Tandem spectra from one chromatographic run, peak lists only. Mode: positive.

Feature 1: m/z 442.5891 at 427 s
            #           m/e  Relative [%]
=========================================
            1        92.951            14
            2       100.111           100
            3       146.118            27
            4       166.089            21
            5       170.120            20
            6       182.115            30
            7       284.191            19
            8       296.168            15
            9       365.734            15
           10       388.209            14

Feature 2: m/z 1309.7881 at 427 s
            #           m/e  Relative [%]
=========================================
            1       183.101             3
            2       395.259             3
            3       421.248             3
            4       939.908             3
            5      1224.732            10
            6      1225.727             5
            7      1304.806             5
            8      1305.802             5
            9      1306.833             3
           10      1309.801           100

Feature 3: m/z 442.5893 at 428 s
            #           m/e  Relative [%]
=========================================
            1       100.112           100
            2       140.068            43
            3       182.117            35
            4       184.096            41
            5       284.189            83
            6       295.207            33
            7       296.675            34
            8       361.186            46
            9       361.691            32
           10       419.207            36

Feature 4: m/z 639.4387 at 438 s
            #           m/e  Relative [%]
=========================================
            1       100.111            11
            2       137.094             3
            3       181.093             3
            4       308.196             4
            5       504.337             3
            6       576.875             3
            7       592.881             7
            8       609.428             4
            9       628.402             4
           10       639.443           100

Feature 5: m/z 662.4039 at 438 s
            #           m/e  Relative [%]
=========================================
            1       100.111            28
            2       162.110            12
            3       213.126            10
            4       333.712             9
            5       575.127             9
            6       582.395            12
            7       603.866             9
            8       604.363            11
            9       651.413             9
           10       662.412           100

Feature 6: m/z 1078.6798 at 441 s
            #           m/e  Relative [%]
=========================================
            1       996.935             6
            2      1057.701             4
            3      1078.688           100

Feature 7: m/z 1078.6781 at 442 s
            #           m/e  Relative [%]
=========================================
            1       161.137             5
            2       397.287             4
            3       911.445             5
            4      1078.690           100

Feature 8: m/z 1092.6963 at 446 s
            #           m/e  Relative [%]
=========================================
            1       507.796             4
            2       597.626             4
            3      1071.775             3
            4      1072.740             5
            5      1092.705           100

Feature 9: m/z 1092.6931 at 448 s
            #           m/e  Relative [%]
=========================================
            1      1092.530             2
            2      1092.703           100
            3      1092.894             3

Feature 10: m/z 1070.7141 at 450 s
            #           m/e  Relative [%]
=========================================
            1       156.102            50
            2       168.100            17
            3       227.173            17
            4       338.243            21
            5       409.276            16
            6       549.359            20
            7       550.365            21
            8       564.380            30
            9       662.452            17
           10      1070.724           100

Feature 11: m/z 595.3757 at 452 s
            #           m/e  Relative [%]
=========================================
            1       173.106             4
            2       303.147             5
            3       355.938             4
            4       372.170             5
            5       414.174             4
            6       565.249            12
            7       566.247             4
            8       583.811             6
            9       585.316             4
           10       595.381           100

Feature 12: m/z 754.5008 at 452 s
            #           m/e  Relative [%]
=========================================
            1       456.119             6
            2       624.323             6
            3       629.428             7
            4       632.451             4
            5       647.913             6
            6       699.404             4
            7       722.494            18
            8       724.496            10
            9       725.501             7
           10       754.507           100

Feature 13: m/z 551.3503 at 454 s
            #           m/e  Relative [%]
=========================================
            1       167.110             3
            2       199.089             4
            3       294.139             3
            4       402.285             3
            5       405.249             3
            6       429.307             3
            7       476.288             6
            8       479.268             3
            9       549.369             4
           10       551.354           100

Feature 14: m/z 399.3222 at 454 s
            #           m/e  Relative [%]
=========================================
            1        91.053            10
            2       119.083            10
            3       161.064             9
            4       283.265             8
            5       301.139            11
            6       357.197             8
            7       360.152             8
            8       389.225             8
            9       397.240            19
           10       399.325           100

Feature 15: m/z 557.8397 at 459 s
            #           m/e  Relative [%]
=========================================
            1       140.107            11
            2       168.100            21
            3       407.250            15
            4       465.310             9
            5       476.283            13
            6       554.371            12
            7       554.838            90
            8       555.338           100
            9       555.840            50
           10       557.838            17

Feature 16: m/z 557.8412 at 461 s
            #           m/e  Relative [%]
=========================================
            1       168.107            12
            2       399.733             7
            3       415.769             6
            4       547.847             6
            5       554.357             6
            6       554.768             6
            7       554.836           100
            8       555.338            41
            9       555.837            24
           10       557.838            16

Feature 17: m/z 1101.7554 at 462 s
            #           m/e  Relative [%]
=========================================
            1       156.102            21
            2       168.100            30
            3       561.847            31
            4       562.849            23
            5       578.377            23
            6       676.449            29
            7       677.459            21
            8      1084.738           100
            9      1085.741            49
           10      1086.752            44

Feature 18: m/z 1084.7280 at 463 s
            #           m/e  Relative [%]
=========================================
            1       156.102            27
            2       281.184            27
            3       283.201            16
            4       312.226            14
            5       409.282            24
            6       451.326            17
            7       563.378            26
            8       676.463            17
            9      1070.717            18
           10      1084.736           100

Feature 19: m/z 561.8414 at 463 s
            #           m/e  Relative [%]
=========================================
            1       140.106             7
            2       168.102            15
            3       281.182             8
            4       293.173            14
            5       485.799             9
            6       521.823             6
            7       547.861             8
            8       558.350            12
            9       558.844             9
           10       561.846           100

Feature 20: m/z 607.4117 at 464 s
            #           m/e  Relative [%]
=========================================
            1       240.188             3
            2       299.126             4
            3       439.700             5
            4       441.275             5
            5       441.729             4
            6       456.212             4
            7       566.294             4
            8       607.418           100

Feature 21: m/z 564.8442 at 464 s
            #           m/e  Relative [%]
=========================================
            1       140.107            19
            2       168.102            13
            3       293.173             9
            4       371.220             9
            5       455.800             8
            6       561.847           100
            7       562.345            78
            8       562.848            59
            9       563.339            35
           10       564.849            23

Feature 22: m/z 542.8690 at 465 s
            #           m/e  Relative [%]
=========================================
            1       114.091            42
            2       142.085            58
            3       168.102            67
            4       185.127            42
            5       211.145            36
            6       227.175            68
            7       338.245            41
            8       486.334            40
            9       529.372            40
           10       542.868           100

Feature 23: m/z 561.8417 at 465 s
            #           m/e  Relative [%]
=========================================
            1       168.102             8
            2       293.173            11
            3       371.246             4
            4       392.181             4
            5       406.743             8
            6       455.800             5
            7       478.810             4
            8       483.795             4
            9       558.846             7
           10       561.846           100

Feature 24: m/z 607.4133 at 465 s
            #           m/e  Relative [%]
=========================================
            1       113.096             6
            2       145.102             6
            3       282.134             6
            4       289.196             6
            5       420.240             6
            6       441.274             7
            7       554.824             6
            8       565.343             8
            9       581.314             5
           10       607.415           100

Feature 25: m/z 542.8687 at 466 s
            #           m/e  Relative [%]
=========================================
            1       114.091            32
            2       142.085            31
            3       156.101            28
            4       168.102            40
            5       211.141            24
            6       227.175            67
            7       283.202            32
            8       338.243            34
            9       486.327            25
           10       542.872           100

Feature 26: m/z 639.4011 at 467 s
            #           m/e  Relative [%]
=========================================
            1       112.049             5
            2       138.098             5
            3       241.158             5
            4       247.147             5
            5       299.198             7
            6       458.237             5
            7       485.289             8
            8       512.729             5
            9       619.428             5
           10       639.408           100

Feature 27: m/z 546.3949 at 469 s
            #           m/e  Relative [%]
=========================================
            1       128.107            37
            2       142.088            42
            3       168.103           100
            4       185.129            48
            5       227.176            55
            6       338.243            44
            7       529.373            67
            8       542.873            45
            9       543.368            52
           10       546.401            72

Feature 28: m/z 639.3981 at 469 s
            #           m/e  Relative [%]
=========================================
            1        91.055           100
            2       131.088            92
            3       189.130            89
            4       208.060            92
            5       235.176            77
            6       279.200            75
            7       367.219            78
            8       419.303            98
            9       573.731            89
           10       591.826            92

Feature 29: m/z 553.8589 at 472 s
            #           m/e  Relative [%]
=========================================
            1       142.085             5
            2       156.100             6
            3       168.101            12
            4       287.147             5
            5       363.695             5
            6       406.745             4
            7       497.317             4
            8       542.870             6
            9       551.355           100
           10       553.862            54

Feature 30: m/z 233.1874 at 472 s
            #           m/e  Relative [%]
=========================================
            1       131.097             6
            2       145.066             5
            3       160.086             5
            4       161.094             9
            5       161.132             9
            6       188.110             5
            7       189.128             5
            8       217.156            18
            9       218.163            11
           10       233.191           100

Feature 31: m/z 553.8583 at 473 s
            #           m/e  Relative [%]
=========================================
            1       142.089             8
            2       168.102            30
            3       227.178             7
            4       296.197             8
            5       338.258             7
            6       497.320             7
            7       497.819             6
            8       542.878             6
            9       551.357            66
           10       553.863           100

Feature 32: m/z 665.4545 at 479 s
            #           m/e  Relative [%]
=========================================
            1       177.104             2
            2       184.068             1
            3       234.134             1
            4       383.245             2
            5       441.275             2
            6       484.344             2
            7       499.322             2
            8       500.323             1
            9       663.456             1
           10       665.460           100

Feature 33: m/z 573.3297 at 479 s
            #           m/e  Relative [%]
=========================================
            1       295.036             8
            2       332.188             9
            3       416.235             8
            4       484.220             9
            5       564.889             8
            6       569.830            35
            7       570.327            38
            8       570.830           100
            9       571.332            78
           10       573.332            12

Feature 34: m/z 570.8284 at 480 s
            #           m/e  Relative [%]
=========================================
            1       100.113            10
            2       140.107            15
            3       168.103            15
            4       260.116            10
            5       332.184            12
            6       338.197            16
            7       339.705            13
            8       380.219            11
            9       423.745            15
           10       570.832           100

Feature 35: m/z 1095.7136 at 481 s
            #           m/e  Relative [%]
=========================================
            1       156.103             5
            2       553.854            19
            3       554.355            26
            4       554.859             8
            5       555.363             7
            6       635.447             5
            7       676.462            17
            8      1084.733           100
            9      1085.740            31
           10      1092.725             5

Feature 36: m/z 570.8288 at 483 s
            #           m/e  Relative [%]
=========================================
            1       135.085            12
            2       140.106            24
            3       168.104            21
            4       388.232            14
            5       389.227            14
            6       403.215            14
            7       567.293            12
            8       568.279            13
            9       568.829            23
           10       570.833           100

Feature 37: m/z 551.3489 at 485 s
            #           m/e  Relative [%]
=========================================
            1       168.103            53
            2       399.266            42
            3       490.314            62
            4       490.819            50
            5       497.323            55
            6       497.821            43
            7       542.868            42
            8       543.365            37
            9       544.359            45
           10       551.354           100

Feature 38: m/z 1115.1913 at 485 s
            #           m/e  Relative [%]
=========================================
            1       569.829            56
            2       570.334            31
            3       570.832           100
            4       571.333            48
            5       571.830            39
            6       572.329            29
            7       572.831            21
            8      1110.732            40
            9      1111.732            18
           10      1113.213            15

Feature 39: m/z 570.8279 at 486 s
            #           m/e  Relative [%]
=========================================
            1       168.101            48
            2       281.183            15
            3       327.147            13
            4       332.190            13
            5       346.195            14
            6       389.721            14
            7       468.193            13
            8       481.218            13
            9       569.326            17
           10       570.833           100

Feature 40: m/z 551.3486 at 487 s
            #           m/e  Relative [%]
=========================================
            1       140.110            53
            2       168.101            86
            3       376.222            44
            4       431.259            47
            5       490.309            49
            6       490.807            62
            7       497.325           100
            8       504.318            46
            9       518.348            49
           10       543.362            50

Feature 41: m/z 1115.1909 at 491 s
            #           m/e  Relative [%]
=========================================
            1       569.830            53
            2       570.333            52
            3       570.831           100
            4       571.335            50
            5       571.831            37
            6       572.330            30
            7       572.830            20
            8      1110.722            32
            9      1112.225            14
           10      1113.194            15

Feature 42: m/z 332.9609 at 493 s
            #           m/e  Relative [%]
=========================================
            1       165.977             6
            2       166.985           100
            3       167.991             8
            4       168.981             6
            5       197.950             5
            6       332.964            40

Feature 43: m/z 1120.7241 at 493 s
            #           m/e  Relative [%]
=========================================
            1       156.100             9
            2       561.331             8
            3       562.841             6
            4       563.358             5
            5       570.848             7
            6       571.819            12
            7      1092.742             5
            8      1118.725            13
            9      1120.738           100

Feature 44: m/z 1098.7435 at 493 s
            #           m/e  Relative [%]
=========================================
            1       156.102            24
            2       561.846            51
            3       562.347            27
            4       562.845            19
            5       563.376            24
            6       676.462            29
            7      1084.737           100
            8      1085.742            55
            9      1086.745            22
           10      1098.744            23

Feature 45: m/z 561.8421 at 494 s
            #           m/e  Relative [%]
=========================================
            1       168.102             4
            2       169.101             5
            3       253.198             4
            4       281.182             4
            5       371.233             6
            6       384.731             4
            7       385.223             5
            8       422.258             5
            9       455.298             4
           10       561.845           100

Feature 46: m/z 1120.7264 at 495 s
            #           m/e  Relative [%]
=========================================
            1       338.245             3
            2       562.340             3
            3       568.858             3
            4       569.836             3
            5       571.351             3
            6      1098.735             4
            7      1118.722             7
            8      1120.733           100

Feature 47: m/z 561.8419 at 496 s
            #           m/e  Relative [%]
=========================================
            1       140.107             5
            2       168.100            13
            3       281.187             7
            4       371.227             4
            5       394.239             4
            6       406.752             4
            7       407.255             5
            8       504.817             4
            9       547.847             4
           10       561.846           100

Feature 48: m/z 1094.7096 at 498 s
            #           m/e  Relative [%]
=========================================
            1       156.101            22
            2       182.117            17
            3       281.185            31
            4       283.204            21
            5       409.277            18
            6       577.393            13
            7       635.449            13
            8       690.482            29
            9       691.484            18
           10      1094.714           100

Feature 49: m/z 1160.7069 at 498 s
            #           m/e  Relative [%]
=========================================
            1       184.095            24
            2       308.197            82
            3       309.196            31
            4       311.196            36
            5       343.220            10
            6       408.250            28
            7       409.246            10
            8       440.275           100
            9       441.277            21
           10       819.498            10

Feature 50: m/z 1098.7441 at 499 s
            #           m/e  Relative [%]
=========================================
            1       156.102            30
            2       225.158            22
            3       281.186            31
            4       409.280            54
            5       577.396            25
            6       690.479            36
            7      1094.716            31
            8      1095.719            26
            9      1096.727            29
           10      1098.755           100

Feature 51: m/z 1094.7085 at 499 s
            #           m/e  Relative [%]
=========================================
            1       128.107            18
            2       156.100            26
            3       225.159            25
            4       296.198            20
            5       338.239            22
            6       409.281            29
            7       577.398            40
            8       578.393            18
            9       690.482            20
           10      1094.713           100

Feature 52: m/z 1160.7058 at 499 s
            #           m/e  Relative [%]
=========================================
            1       184.097            39
            2       216.122            38
            3       308.197           100
            4       309.198            19
            5       311.199            40
            6       343.225            14
            7       408.249            31
            8       440.275            99
            9       441.277            19
           10       819.509            13

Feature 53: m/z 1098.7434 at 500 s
            #           m/e  Relative [%]
=========================================
            1       156.101            22
            2       281.186            16
            3       296.197            13
            4       338.244            13
            5       409.281            28
            6       690.476            18
            7      1094.719            18
            8      1095.721            30
            9      1096.728            13
           10      1098.753           100

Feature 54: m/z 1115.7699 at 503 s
            #           m/e  Relative [%]
=========================================
            1       156.101            26
            2       312.232            28
            3       409.280            28
            4       568.853            57
            5       569.353            49
            6       690.477            27
            7       691.485            26
            8      1098.753           100
            9      1099.760            81
           10      1100.747            31

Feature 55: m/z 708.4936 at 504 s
            #           m/e  Relative [%]
=========================================
            1       189.121            13
            2       212.098            16
            3       351.256            21
            4       431.270            18
            5       519.832            17
            6       570.823            15
            7       593.363            28
            8       679.441            38
            9       680.436            19
           10       708.500           100

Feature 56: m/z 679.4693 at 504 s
            #           m/e  Relative [%]
=========================================
            1       137.097             2
            2       258.193             2
            3       376.249             3
            4       407.202             2
            5       433.317             3
            6       622.375             2
            7       649.460             8
            8       650.463             2
            9       662.329             2
           10       679.475           100

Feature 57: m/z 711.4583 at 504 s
            #           m/e  Relative [%]
=========================================
            1       406.183             8
            2       526.287             6
            3       593.371            10
            4       594.370             7
            5       679.438            32
            6       680.438            18
            7       707.487             7
            8       708.504            35
            9       709.502            24
           10       711.465           100

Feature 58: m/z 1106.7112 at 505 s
            #           m/e  Relative [%]
=========================================
            1       411.291             6
            2       423.770             9
            3       555.844             9
            4       561.842             7
            5       568.852             7
            6       569.352            10
            7      1085.745             8
            8      1086.731             7
            9      1104.696             6
           10      1106.717           100

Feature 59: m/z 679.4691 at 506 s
            #           m/e  Relative [%]
=========================================
            1       327.144             3
            2       544.338             3
            3       649.467             7
            4       650.466             9
            5       676.379             3
            6       679.475           100

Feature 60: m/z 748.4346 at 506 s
            #           m/e  Relative [%]
=========================================
            1       597.346            12
            2       626.354            11
            3       627.369            13
            4       628.366            13
            5       657.374            18
            6       659.394            18
            7       661.390            12
            8       689.401            17
            9       721.432            21
           10       748.440           100

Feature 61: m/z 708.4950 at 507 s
            #           m/e  Relative [%]
=========================================
            1       252.130             3
            2       355.288             3
            3       568.863             3
            4       593.376             3
            5       678.485             3
            6       679.440             7
            7       680.450             5
            8       681.488             8
            9       706.472             3
           10       708.502           100

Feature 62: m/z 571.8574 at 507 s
            #           m/e  Relative [%]
=========================================
            1       154.121             7
            2       168.103            26
            3       182.118            11
            4       344.716             8
            5       392.233             8
            6       395.750             6
            7       568.852           100
            8       569.356            65
            9       569.856            34
           10       571.863            16

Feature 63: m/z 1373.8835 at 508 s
            #           m/e  Relative [%]
=========================================
            1       688.386             4
            2       748.440           100
            3       749.445            41
            4       750.440            60
            5       751.442            32
            6       752.443             5

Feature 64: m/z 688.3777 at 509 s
            #           m/e  Relative [%]
=========================================
            1       106.078            12
            2       137.092            13
            3       269.084            11
            4       503.257            12
            5       533.276            14
            6       562.282            19
            7       594.321            16
            8       654.495            12
            9       686.515            13
           10       688.384           100

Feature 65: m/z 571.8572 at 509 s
            #           m/e  Relative [%]
=========================================
            1       168.103            10
            2       328.699             8
            3       391.748             7
            4       484.790             7
            5       555.348             8
            6       568.855           100
            7       569.354            70
            8       569.856            57
            9       570.355            19
           10       571.865            22

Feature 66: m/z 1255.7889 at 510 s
            #           m/e  Relative [%]
=========================================
            1       630.341            24
            2       631.346            13
            3       632.347            10
            4       633.354            10
            5       688.382           100
            6       689.388            30
            7       690.384            58
            8       691.391            22
            9       692.396             7

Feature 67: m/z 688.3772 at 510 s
            #           m/e  Relative [%]
=========================================
            1       321.117            13
            2       501.238             9
            3       503.247             9
            4       505.240            10
            5       530.273            17
            6       592.312            13
            7       626.347            10
            8       629.346             9
            9       686.513            18
           10       688.382           100

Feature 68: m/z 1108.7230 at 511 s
            #           m/e  Relative [%]
=========================================
            1       451.324             8
            2       522.364             7
            3       555.843            22
            4       556.348             9
            5       562.858            17
            6       568.853            18
            7       569.348             9
            8      1098.753            27
            9      1106.716            42
           10      1108.734           100

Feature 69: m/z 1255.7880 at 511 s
            #           m/e  Relative [%]
=========================================
            1       630.344            34
            2       631.344            18
            3       632.344            13
            4       633.348             8
            5       656.363             7
            6       688.383           100
            7       689.390            49
            8       690.382            77
            9       691.385            30
           10      1136.713             8

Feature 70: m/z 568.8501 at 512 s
            #           m/e  Relative [%]
=========================================
            1       154.121             4
            2       168.098             3
            3       182.119             5
            4       344.713             4
            5       413.753             4
            6       421.750             4
            7       483.292             5
            8       492.820             3
            9       565.859             3
           10       568.853           100

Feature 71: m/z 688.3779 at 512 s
            #           m/e  Relative [%]
=========================================
            1       469.220             8
            2       530.260            12
            3       533.281             8
            4       537.283             6
            5       560.284             8
            6       565.301             7
            7       624.318             6
            8       626.348             6
            9       657.358             7
           10       688.385           100

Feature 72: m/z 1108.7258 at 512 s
            #           m/e  Relative [%]
=========================================
            1       281.192            11
            2       560.869            13
            3       561.364             8
            4       562.866             9
            5       568.851             8
            6       569.363            23
            7       690.486             8
            8      1098.757            50
            9      1106.716            17
           10      1108.734           100

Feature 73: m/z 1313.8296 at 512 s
            #           m/e  Relative [%]
=========================================
            1       308.202             5
            2       564.348             5
            3       565.348             5
            4       656.370             5
            5       688.385           100
            6       689.386            37
            7       690.384            66
            8       691.381            21
            9       692.393            13
           10      1313.828             5

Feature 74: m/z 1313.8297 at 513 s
            #           m/e  Relative [%]
=========================================
            1       257.156             5
            2       688.384           100
            3       689.389            50
            4       690.382            51
            5       691.383            26
            6       692.397             5

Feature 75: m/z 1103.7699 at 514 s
            #           m/e  Relative [%]
=========================================
            1       182.116            12
            2       281.186            12
            3       296.200            13
            4       409.277            13
            5       690.477            13
            6      1086.753            13
            7      1098.759            36
            8      1099.755           100
            9      1100.760            60
           10      1101.764            23

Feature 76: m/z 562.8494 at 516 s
            #           m/e  Relative [%]
=========================================
            1       168.102            10
            2       312.224             8
            3       359.192             8
            4       386.235            11
            5       406.759            13
            6       504.325             9
            7       504.830            10
            8       549.847             9
            9       560.871            43
           10       562.854           100

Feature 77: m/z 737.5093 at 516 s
            #           m/e  Relative [%]
=========================================
            1       376.239            11
            2       389.251             5
            3       504.803             7
            4       569.359             8
            5       705.491             5
            6       707.520             6
            7       733.927             6
            8       734.473             5
            9       735.448            14
           10       737.518           100

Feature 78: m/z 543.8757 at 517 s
            #           m/e  Relative [%]
=========================================
            1       114.089            17
            2       142.085            43
            3       168.102            29
            4       185.126            24
            5       211.141            17
            6       227.176            35
            7       267.205            18
            8       285.215            24
            9       338.243            21
           10       543.878           100

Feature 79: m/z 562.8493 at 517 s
            #           m/e  Relative [%]
=========================================
            1       140.107             7
            2       168.101            13
            3       343.226             5
            4       363.242             5
            5       385.448             5
            6       394.197             6
            7       407.755             6
            8       427.755             5
            9       560.870            35
           10       562.855           100

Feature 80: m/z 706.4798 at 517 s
            #           m/e  Relative [%]
=========================================
            1       138.097             5
            2       347.198             5
            3       355.275             7
            4       394.253             3
            5       497.342             6
            6       547.313             5
            7       555.853             3
            8       571.846             5
            9       706.489           100

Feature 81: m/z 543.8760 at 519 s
            #           m/e  Relative [%]
=========================================
            1       114.090            18
            2       142.084            28
            3       156.103            18
            4       168.102            26
            5       185.129            23
            6       227.175            38
            7       338.244            30
            8       409.279            19
            9       487.339            20
           10       543.882           100

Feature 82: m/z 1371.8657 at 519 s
            #           m/e  Relative [%]
=========================================
            1       688.386            57
            2       689.384            20
            3       690.383            33
            4       691.390            15
            5       746.425           100
            6       746.523             7
            7       747.431            58
            8       748.427            69
            9       749.424            25
           10       750.450             7

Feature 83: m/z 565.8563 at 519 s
            #           m/e  Relative [%]
=========================================
            1       140.119            10
            2       371.227            10
            3       371.742            10
            4       372.238            12
            5       372.732            10
            6       385.238            11
            7       562.853           100
            8       563.354            84
            9       563.856            42
           10       565.861            39

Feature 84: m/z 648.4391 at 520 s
            #           m/e  Relative [%]
=========================================
            1       140.103             2
            2       164.114             1
            3       177.127             1
            4       213.134             2
            5       300.224             2
            6       376.257             2
            7       439.301             2
            8       619.451             2
            9       645.982             2
           10       648.444           100

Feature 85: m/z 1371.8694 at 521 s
            #           m/e  Relative [%]
=========================================
            1       688.383            27
            2       689.389            17
            3       690.382            20
            4       691.387             9
            5       692.398             4
            6       746.427           100
            7       747.427            31
            8       748.186             4
            9       748.424            52
           10       749.430            12

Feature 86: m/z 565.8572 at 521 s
            #           m/e  Relative [%]
=========================================
            1       140.107             8
            2       168.101            22
            3       330.707             7
            4       407.248             8
            5       408.259             9
            6       423.257            11
            7       506.323             8
            8       562.853            89
            9       563.357           100
           10       563.857            37

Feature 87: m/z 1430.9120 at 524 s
            #           m/e  Relative [%]
=========================================
            1       746.428           100
            2       747.425            44
            3       748.423            66
            4       749.426            26
            5       750.431             7

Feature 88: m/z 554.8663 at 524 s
            #           m/e  Relative [%]
=========================================
            1       142.083            10
            2       168.103            10
            3       183.152            11
            4       325.163            11
            5       338.240            10
            6       342.240            10
            7       492.345            12
            8       524.370            12
            9       544.874            10
           10       554.869           100

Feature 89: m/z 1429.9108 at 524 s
            #           m/e  Relative [%]
=========================================
            1       746.428           100
            2       747.428            49
            3       748.424            53
            4       749.427            19
            5       750.422             7

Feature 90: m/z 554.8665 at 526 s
            #           m/e  Relative [%]
=========================================
            1       168.102             9
            2       173.121             8
            3       227.173            14
            4       281.188            11
            5       288.191             9
            6       378.236            11
            7       498.330            13
            8       498.836            10
            9       524.379            10
           10       554.872           100

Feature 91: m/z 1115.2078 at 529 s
            #           m/e  Relative [%]
=========================================
            1       570.841             7
            2       571.347             6
            3       571.837            14
            4       572.344            13
            5       572.838             7
            6       573.339             6
            7      1109.740            17
            8      1110.745           100
            9      1111.745            60
           10      1112.751            19

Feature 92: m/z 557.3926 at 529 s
            #           m/e  Relative [%]
=========================================
            1       168.101            17
            2       174.127            16
            3       288.192            16
            4       460.326            12
            5       491.326            13
            6       498.329            20
            7       524.372            20
            8       554.868            98
            9       555.372           100
           10       555.871            32

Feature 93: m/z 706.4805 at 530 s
            #           m/e  Relative [%]
=========================================
            1       144.093             1
            2       200.133             1
            3       298.686             2
            4       361.732             1
            5       497.341             1
            6       499.316             1
            7       674.455             1
            8       703.485             1
            9       703.986             1
           10       706.486           100

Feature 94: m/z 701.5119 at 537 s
            #           m/e  Relative [%]
=========================================
            1       179.063            27
            2       362.231            32
            3       460.321            24
            4       490.688            24
            5       492.342            38
            6       494.345            26
            7       524.369            26
            8       588.425            27
            9       681.392            26
           10       701.515           100

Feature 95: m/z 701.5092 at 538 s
            #           m/e  Relative [%]
=========================================
            1       137.100            11
            2       361.730             9
            3       362.232             7
            4       366.260            10
            5       426.694             7
            6       492.343             8
            7       493.353             7
            8       513.373             9
            9       525.368            10
           10       701.515           100

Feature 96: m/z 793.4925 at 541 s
            #           m/e  Relative [%]
=========================================
            1       137.095             6
            2       145.104             8
            3       161.097             7
            4       334.199             8
            5       729.393             5
            6       761.487             6
            7       763.491             5
            8       764.494             7
            9       793.501           100

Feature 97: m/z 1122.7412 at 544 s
            #           m/e  Relative [%]
=========================================
            1       474.285             3
            2       883.905             3
            3      1100.735             2
            4      1120.748             8
            5      1122.754           100

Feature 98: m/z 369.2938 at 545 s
            #           m/e  Relative [%]
=========================================
            1       167.032             3
            2       256.296             6
            3       257.049             4
            4       285.707             4
            5       339.148             5
            6       367.260             4
            7       369.299           100

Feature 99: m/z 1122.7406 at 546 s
            #           m/e  Relative [%]
=========================================
            1       416.255             4
            2       563.894             4
            3       581.407             3
            4      1120.730             6
            5      1122.750           100

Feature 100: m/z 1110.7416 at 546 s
            #           m/e  Relative [%]
=========================================
            1       420.303             3
            2       550.491             5
            3       804.498             5
            4       805.471             8
            5      1106.731             6
            6      1107.712             5
            7      1108.731            13
            8      1110.750           100

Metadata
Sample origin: Cyanobacteria
Acquired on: maXis
Study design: A crude extract library of field-collected marine cyanobacteria from Panama and the Red Sea, profiled by LC-MS/MS for natural product discovery. Each run is a different field collection, with no designed comparison between groups.
Preparation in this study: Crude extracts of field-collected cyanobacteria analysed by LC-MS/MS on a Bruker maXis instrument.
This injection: material: field-collected marine cyanobacteria crude extract; method: maXis LC-MS/MS
Study: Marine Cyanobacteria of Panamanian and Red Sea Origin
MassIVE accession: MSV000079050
